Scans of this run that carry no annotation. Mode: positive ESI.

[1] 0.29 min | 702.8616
> 10 %:
84.0434	90.9768	158.9643	226.9519	362.9258
≤ 10 %:
50.0509	51.0395	75.9152	301.2404	499.3029

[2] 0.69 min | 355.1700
> 10 %:
165.0884	195.1003	325.1618	355.1705
≤ 10 %:
71.0973	91.0577	102.0722	293.1365

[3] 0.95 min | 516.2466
> 10 %:
186.0897	335.1370	351.1694	516.2484
≤ 10 %:
54.9415	101.8839	105.0706	110.9135	118.9073	127.9958	156.1774	248.1060	397.2845	410.9386

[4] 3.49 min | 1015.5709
> 10 %:
86.0970	91.8706	150.0918	181.1350	188.1287	382.2011	386.2101
≤ 10 %:
64.9514	69.9450	155.9559	216.1223	418.0477	428.4036	436.8044

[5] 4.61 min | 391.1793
> 10 %:
56.9656	149.0245	213.0457	391.1806
≤ 10 %:
56.9631	160.0105	185.0485	195.0339	203.0610	213.8288	225.0812	253.0754	263.0974	355.1625

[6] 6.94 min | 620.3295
> 10 %:
70.0656	140.1073	168.1022	223.1446
≤ 10 %:
251.1416	436.2482

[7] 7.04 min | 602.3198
> 10 %:
70.0656	140.1074	168.1022	223.1457
≤ 10 %:
50.9442	144.9035	257.7377	428.4362	436.2530	444.1581	450.8623

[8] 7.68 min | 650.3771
> 10 %:
70.0656	140.1073	168.1025	251.1398	334.1780	352.1895
≤ 10 %:
181.0983	240.1803	308.1637	309.9048	436.2493	449.8257	546.2865	624.6004

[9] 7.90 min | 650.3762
> 10 %:
70.0656	140.1074	168.1022	181.0986	251.1400	334.1767	352.1901
≤ 10 %:
223.1458	308.1625

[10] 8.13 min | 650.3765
> 10 %:
70.0655	140.1071	168.1020	251.1397	334.1750
≤ 10 %:
58.9514	81.0661	133.8649	223.1454	352.1900	419.0225	425.1393

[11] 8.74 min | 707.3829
> 10 %:
56.9655	183.0342	197.0496	201.0451	209.0503	235.0651	239.0608	251.0598	253.0754	269.0712	276.0916	355.1611	373.1689	391.1818

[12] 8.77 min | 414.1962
> 10 %:
56.9657	91.8713	197.0493	201.0451	209.0503	221.0492	233.0508	235.0647	239.0605	251.0595	253.0757	269.0702	276.0928	373.1697

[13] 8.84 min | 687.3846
> 10 %:
241.0822	353.1707	379.1866

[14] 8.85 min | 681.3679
> 10 %:
56.9656	201.0451	223.0665	235.0645	239.0603	253.0752	269.0719	271.0880	276.0919	373.1691
≤ 10 %:
85.0557	197.0497	355.1638	391.1849

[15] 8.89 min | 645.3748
> 10 %:
311.1611	337.1773	353.1709	379.1867
≤ 10 %:
85.0606

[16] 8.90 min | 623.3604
> 10 %:
313.1480	331.1591	349.1716
≤ 10 %:
56.9655	99.0252	191.0979	197.0497	261.0807	313.1805	344.1446	354.1780	357.2036	407.7097	459.4926

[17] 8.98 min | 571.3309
> 10 %:
56.9654	171.0332	189.0441	287.1326	305.1431	323.1541
≤ 10 %:
85.0959	211.0658	328.1605	346.1710

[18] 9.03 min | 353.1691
> 10 %:
317.2502	353.1715
≤ 10 %:
55.0549	81.0704	105.0700	107.0865	116.9926	125.0960	138.8682	173.0557	276.0591	294.2178	335.2570

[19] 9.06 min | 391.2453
> 10 %:
149.0243	291.1642	309.1744	327.1846	332.1917	341.2112	359.2228	391.2484
≤ 10 %:
85.1101	350.2036

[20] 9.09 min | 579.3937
> 10 %:
291.1635	309.1747	327.1853	332.1913
≤ 10 %:
56.9654	92.1022	350.2050

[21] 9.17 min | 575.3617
> 10 %:
253.1117	307.1588	325.1696	343.1815	348.1874	575.3688
≤ 10 %:
63.9357	87.1065	88.9755	91.8712	137.9763	193.0796	278.2107	307.1872

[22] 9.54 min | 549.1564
> 10 %:
217.0248	219.0578	267.0941

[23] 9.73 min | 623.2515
> 10 %:
459.2212	518.2355	546.2327	550.2209	623.2540
≤ 10 %:
51.0420	91.8648	127.1613	138.9116	139.8652	149.0705	445.2430	476.2207	491.2454

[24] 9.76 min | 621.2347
> 10 %:
457.2048	544.2137	548.2104	621.2361
≤ 10 %:
138.8256	197.0867	286.3300	347.2453	443.2280	516.2208

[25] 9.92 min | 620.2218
> 10 %:
444.2283	458.2067	472.2238	473.2313	488.2228	489.2286	498.2050	499.2111	533.2162	620.2245
≤ 10 %:
124.1666	471.2168	474.2065	516.2169

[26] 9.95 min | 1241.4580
> 10 %:
473.2374	474.2419	489.2318	490.2402	534.2297	621.2355
≤ 10 %:
91.8714	459.2231	475.2494	499.2176	500.2243	517.2256	622.2403	623.2420

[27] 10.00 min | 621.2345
> 10 %:
459.2208	473.2353	474.2431	475.2142	489.2297	490.2369	499.2155	500.2195	534.2272	621.2366
≤ 10 %:
431.2224	445.2431	517.2277	561.2134

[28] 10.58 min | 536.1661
> 10 %:
91.0577	167.0558	281.0538	299.0627	415.0406
≤ 10 %:
73.0474	149.0451	225.0444	239.0958	283.0330	344.9795	359.0292

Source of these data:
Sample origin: Cyanobacteria
MS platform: Q Exactive
Preparation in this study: Crude extract and SPE fractions of cyanobacterium; C18 Kinetex 100 x 2.1 mm 1.6 um column; Q Exactive positive mode data-dependent MS2 with varying top-N; 5 uL injection.
Method: Q Exactive positive, data-dependent top 4
Data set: Cyanobacteria 2286 metabolomics on Q Exactive
